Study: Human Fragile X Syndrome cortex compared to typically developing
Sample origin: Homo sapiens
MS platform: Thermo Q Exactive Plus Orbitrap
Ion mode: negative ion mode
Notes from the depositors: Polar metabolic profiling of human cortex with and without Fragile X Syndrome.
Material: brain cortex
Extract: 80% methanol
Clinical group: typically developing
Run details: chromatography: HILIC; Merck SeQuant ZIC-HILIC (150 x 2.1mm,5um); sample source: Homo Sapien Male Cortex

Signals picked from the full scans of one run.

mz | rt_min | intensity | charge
173.081 | 8.19 | 1.7e5 | -
131.058 | 8.19 | 1.6e5 | -
97.027 | 8.19 | 1.3e5 | -
88.012 | 8.19 | 1.2e5 | -
518.235 | 8.19 | 8.2e4 | 1
170.041 | 8.19 | 8.0e4 | -
341.150 | 8.19 | 7.2e4 | -
346.992 | 8.19 | 6.1e4 | -
213.078 | 8.19 | 5.0e4 | -
103.058 | 8.19 | 4.0e4 | -
414.171 | 8.19 | 8.3e4 | 1
90.043 | 8.21 | 2.0e5 | -
83.024 | 8.21 | 1.8e5 | -
145.050 | 8.21 | 1.5e5 | -
392.201 | 8.21 | 1.4e5 | 1
91.029 | 8.21 | 1.3e5 | -
144.001 | 8.21 | 1.2e5 | -
118.040 | 8.21 | 1.0e5 | -
92.024 | 8.21 | 8.5e4 | -
654.341 | 8.21 | 8.4e4 | 1
81.045 | 8.21 | 7.3e4 | -
95.024 | 8.21 | 4.4e4 | -
305.064 | 8.24 | 8.0e4 | -
523.271 | 8.24 | 7.2e4 | -
304.079 | 8.24 | 4.8e4 | -
407.201 | 8.24 | 4.6e4 | -
299.079 | 8.24 | 4.0e4 | -
299.088 | 8.24 | 9.8e4 | -
402.165 | 8.26 | 3.4e5 | 1
145.054 | 8.26 | 2.5e5 | -
147.029 | 8.26 | 2.4e5 | -
131.034 | 8.26 | 1.9e5 | -
174.076 | 8.26 | 1.3e5 | -
202.082 | 8.26 | 1.1e5 | -
130.056 | 8.26 | 8.8e4 | -
284.117 | 8.26 | 7.1e4 | -
457.168 | 8.26 | 6.4e4 | -
113.047 | 8.26 | 5.5e4 | -
442.168 | 8.26 | 5.0e4 | -
238.128 | 8.26 | 5.0e4 | -
129.018 | 8.28 | 3.8e5 | -
125.017 | 8.28 | 2.9e5 | -
385.147 | 8.28 | 1.1e5 | -
86.023 | 8.28 | 7.8e4 | -
216.051 | 8.28 | 7.3e4 | -
378.105 | 8.28 | 7.0e4 | -
145.070 | 8.28 | 6.2e4 | -
429.170 | 8.28 | 6.2e4 | 1
499.108 | 8.28 | 5.9e4 | -
291.132 | 8.28 | 5.9e4 | -
320.082 | 8.28 | 5.6e4 | -
298.029 | 8.28 | 4.7e4 | -
177.040 | 8.28 | 4.5e4 | -
78.966 | 8.28 | 4.3e4 | -
299.117 | 8.28 | 4.1e4 | -
286.105 | 8.28 | 3.9e4 | -
257.078 | 8.29 | 1.4e5 | -
285.073 | 8.31 | 3.7e5 | 1
188.047 | 8.31 | 2.1e5 | -
299.025 | 8.31 | 1.5e5 | 1
241.012 | 8.31 | 9.5e4 | -
276.131 | 8.31 | 8.7e4 | -
541.058 | 8.31 | 8.0e4 | -
88.066 | 8.31 | 7.9e4 | -
228.081 | 8.31 | 7.4e4 | -
173.045 | 8.31 | 6.2e4 | -
259.057 | 8.31 | 5.4e4 | -
187.108 | 8.31 | 5.2e4 | -
314.087 | 8.31 | 4.6e4 | -
122.877 | 8.31 | 4.5e4 | -
207.033 | 8.31 | 3.8e4 | -
319.078 | 8.31 | 3.2e5 | -
336.105 | 8.31 | 3.8e4 | -
87.044 | 8.33 | 3.4e5 | -
101.071 | 8.33 | 3.0e5 | -
125.035 | 8.33 | 2.6e5 | -
662.103 | 8.33 | 2.4e5 | 1
114.055 | 8.33 | 2.4e5 | -
277.059 | 8.33 | 2.1e5 | 1
337.089 | 8.33 | 1.4e5 | -
84.044 | 8.33 | 1.4e5 | -
98.006 | 8.33 | 1.1e5 | -
100.076 | 8.33 | 1.1e5 | -
357.152 | 8.33 | 9.8e4 | -
321.130 | 8.33 | 7.2e4 | -
231.062 | 8.33 | 5.4e4 | -
220.071 | 8.33 | 5.0e4 | -
139.983 | 8.33 | 4.3e4 | -
156.029 | 8.33 | 4.2e4 | -
251.051 | 8.33 | 3.9e4 | -
368.158 | 8.33 | 5.5e4 | -
444.170 | 8.33 | 4.2e4 | 1
121.028 | 8.35 | 3.3e5 | -
124.000 | 8.35 | 1.6e5 | -
259.130 | 8.35 | 1.3e5 | 1
381.110 | 8.35 | 1.0e5 | 1
250.058 | 8.35 | 8.1e4 | -
241.119 | 8.35 | 6.5e4 | 1
213.078 | 8.35 | 6.3e4 | -
436.113 | 8.35 | 5.6e4 | -
